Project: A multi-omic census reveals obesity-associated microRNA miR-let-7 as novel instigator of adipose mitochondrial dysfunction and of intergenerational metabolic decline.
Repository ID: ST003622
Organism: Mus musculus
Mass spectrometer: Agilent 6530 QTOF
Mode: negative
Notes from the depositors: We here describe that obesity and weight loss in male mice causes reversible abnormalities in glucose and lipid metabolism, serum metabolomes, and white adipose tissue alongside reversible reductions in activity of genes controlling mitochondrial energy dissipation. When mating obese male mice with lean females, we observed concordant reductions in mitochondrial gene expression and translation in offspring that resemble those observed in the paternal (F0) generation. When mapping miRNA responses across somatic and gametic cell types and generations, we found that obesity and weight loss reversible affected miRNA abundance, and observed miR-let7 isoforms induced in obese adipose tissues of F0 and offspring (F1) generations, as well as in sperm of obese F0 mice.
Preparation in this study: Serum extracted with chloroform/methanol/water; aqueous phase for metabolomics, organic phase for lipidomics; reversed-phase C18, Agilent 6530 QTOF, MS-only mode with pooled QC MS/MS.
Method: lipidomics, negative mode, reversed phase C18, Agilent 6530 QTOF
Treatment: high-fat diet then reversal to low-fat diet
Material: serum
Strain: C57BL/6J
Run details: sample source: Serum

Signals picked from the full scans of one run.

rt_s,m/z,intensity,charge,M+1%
500,101.002,2.1e3,-,-
500,220.998,1.9e3,-,-
500,1038.790,1.5e3,1,77
500,233.029,1.4e3,-,-
500,440.999,1.4e3,-,-
500,365.029,1.3e3,-,-
500,195.084,1.3e3,-,-
501,736.680,3.6e3,1,58
501,197.962,1.6e3,-,-
501,225.014,1.5e3,-,-
501,499.168,1.1e3,-,-
501,772.659,1.1e3,-,-
501,353.201,1.8e3,-,-
501,451.450,1.1e3,-,-
502,552.039,1.2e3,-,-
502,352.216,1.1e3,-,-
502,477.467,1.6e3,-,-
502,311.168,1.2e3,-,-
503,234.973,1.2e3,-,-
504,697.651,2.6e3,-,-
504,113.071,2.4e3,-,-
504,682.637,1.5e3,-,-
504,746.643,1.4e3,-,-
504,824.659,1.4e3,1,55
504,203.027,1.5e3,-,-
504,672.602,1.5e3,1,57
504,299.142,1.3e3,-,-
504,366.998,1.3e3,-,-
504,337.224,1.2e3,-,-
505,422.132,2.7e3,-,-
505,485.002,1.4e3,-,-
505,678.639,1.3e3,-,-
505,269.245,1.3e3,-,-
505,233.026,1.2e3,-,-
505,179.056,1.8e3,-,-
505,146.971,1.3e3,-,-
505,240.980,1.1e3,-,-
506,680.650,2.4e3,1,55
506,794.647,1.7e3,-,-
506,155.028,1.3e3,-,-
506,401.137,1.2e3,-,-
506,217.121,2.6e3,-,-
506,234.977,1.2e3,-,-
507,138.018,1.5e3,-,-
507,253.033,1.3e3,-,-
507,526.986,1.2e3,-,-
508,716.632,1.6e3,1,50
508,219.005,1.5e3,-,-
508,440.998,1.4e3,-,-
509,101.018,1.4e3,-,-
509,684.976,1.3e3,-,-
509,764.630,1.9e3,-,-
509,269.088,1.5e3,-,-
510,302.999,1.1e3,-,-
510,101.000,1.9e3,-,-
510,766.689,1.5e3,-,-
510,233.031,1.3e3,-,-
511,770.674,1.2e3,-,-
511,223.140,2.3e3,-,-
511,511.350,1.3e3,-,-
512,367.002,1.2e3,-,-
512,666.638,1.4e3,1,54
512,299.143,1.2e3,-,-
513,649.005,1.2e3,-,-
513,225.020,1.4e3,-,-
514,197.048,2.0e3,-,-
514,482.150,1.5e3,-,-
514,366.998,1.3e3,-,-
514,171.097,1.1e3,-,-
515,337.229,1.7e3,-,-
515,421.160,1.6e3,-,-
515,159.076,1.8e3,-,-
515,485.007,1.5e3,-,-
516,269.092,1.6e3,-,-
516,311.170,1.4e3,-,-
516,288.014,1.4e3,-,-
516,159.110,1.1e3,-,-
516,608.990,1.5e3,-,-
516,182.990,1.2e3,-,-
516,649.011,1.2e3,-,-
517,276.992,2.9e3,-,-
517,341.111,2.0e3,-,-
517,423.140,1.3e3,-,-
517,397.222,1.2e3,-,-
517,482.152,1.1e3,-,-
518,287.993,1.5e3,-,-
518,526.988,1.3e3,-,-
518,750.694,1.2e3,-,-
518,448.997,2.0e3,-,-
518,421.155,1.8e3,-,-
518,325.182,1.3e3,-,-
518,438.969,1.2e3,-,-
519,422.132,2.7e3,-,-
519,335.035,1.7e3,-,-
519,1040.806,1.8e3,1,72
519,203.027,1.5e3,-,-
519,499.169,1.3e3,-,-
519,202.985,1.1e3,-,-
520,197.051,2.0e3,-,-
520,269.088,2.0e3,-,-
520,441.001,1.6e3,-,-
520,100.999,2.1e3,-,-
520,240.097,1.4e3,-,-
520,269.246,1.2e3,-,-
521,1016.806,2.0e3,-,-
521,174.004,1.8e3,-,-
521,692.654,2.2e3,1,52
521,253.031,1.7e3,-,-
521,366.999,1.4e3,-,-
521,687.623,1.4e3,-,-
522,234.974,1.1e3,-,-
522,725.678,2.3e3,-,-
522,269.091,1.4e3,-,-
522,1042.823,1.2e3,1,72
522,1017.808,1.2e3,-,-
522,687.617,1.2e3,-,-
523,694.667,2.7e3,1,59
523,764.639,1.6e3,1,55
523,311.165,1.4e3,-,-
523,159.110,1.1e3,-,-
523,722.665,3.3e3,-,-
523,808.664,1.9e3,1,64
523,730.644,1.8e3,1,56
523,688.619,1.2e3,-,-
523,337.225,1.1e3,-,-
523,282.974,1.1e3,-,-
524,780.705,2.5e3,-,-
524,353.202,1.8e3,-,-
524,757.668,1.5e3,1,59
524,220.998,1.9e3,-,-
524,181.070,1.5e3,-,-
524,365.024,1.4e3,-,-
525,723.666,2.0e3,-,-
525,101.018,1.4e3,-,-
525,375.177,1.2e3,-,-
525,233.030,1.2e3,-,-
525,284.268,1.1e3,-,-
525,202.032,1.4e3,-,-
525,447.025,1.3e3,-,-
526,113.070,2.6e3,-,-
526,485.002,1.5e3,-,-
526,781.708,1.3e3,-,-
526,356.965,1.2e3,-,-
526,403.123,1.2e3,-,-
527,449.001,2.0e3,-,-
527,478.991,1.2e3,-,-
528,155.028,1.4e3,-,-
528,234.977,1.2e3,-,-
528,307.025,1.3e3,-,-
528,198.974,1.1e3,-,-
529,341.111,2.1e3,-,-
529,219.004,1.8e3,-,-
529,499.035,1.3e3,-,-
529,698.623,1.2e3,-,-
529,155.001,2.6e3,-,-
529,217.122,2.6e3,-,-
529,101.000,2.1e3,-,-
530,321.000,2.3e3,-,-
530,203.025,1.8e3,-,-
530,195.080,1.2e3,-,-
531,240.979,1.6e3,-,-
531,225.020,1.4e3,-,-
531,531.000,1.8e3,-,-
531,417.034,1.6e3,-,-
531,202.986,1.2e3,-,-
532,956.978,1.5e3,-,-
532,138.020,1.3e3,-,-
532,381.229,1.2e3,-,-
532,146.969,1.2e3,-,-
533,485.010,1.4e3,-,-
533,288.017,1.7e3,-,-
533,202.029,1.4e3,-,-
533,417.039,1.4e3,-,-
533,238.994,1.2e3,-,-
533,337.229,1.1e3,-,-
534,340.122,1.4e3,-,-
534,731.016,1.2e3,-,-
534,223.140,2.4e3,-,-
534,101.004,1.9e3,-,-
534,365.025,1.8e3,-,-
535,155.000,2.4e3,-,-
535,297.083,1.6e3,-,-
535,155.028,1.2e3,-,-
535,423.143,1.2e3,-,-
535,269.246,1.2e3,-,-
535,375.180,1.2e3,-,-
535,240.095,1.5e3,-,-
535,181.069,1.2e3,-,-
536,150.999,1.8e3,-,-
536,440.999,1.7e3,-,-
537,269.241,1.2e3,-,-
537,774.673,1.2e3,-,-
537,101.000,2.4e3,-,-
537,695.000,1.5e3,-,-
537,225.014,1.5e3,-,-
537,301.008,1.4e3,-,-
537,417.034,1.4e3,-,-
537,311.169,1.3e3,-,-
538,852.691,1.3e3,1,56
538,499.026,1.2e3,-,-
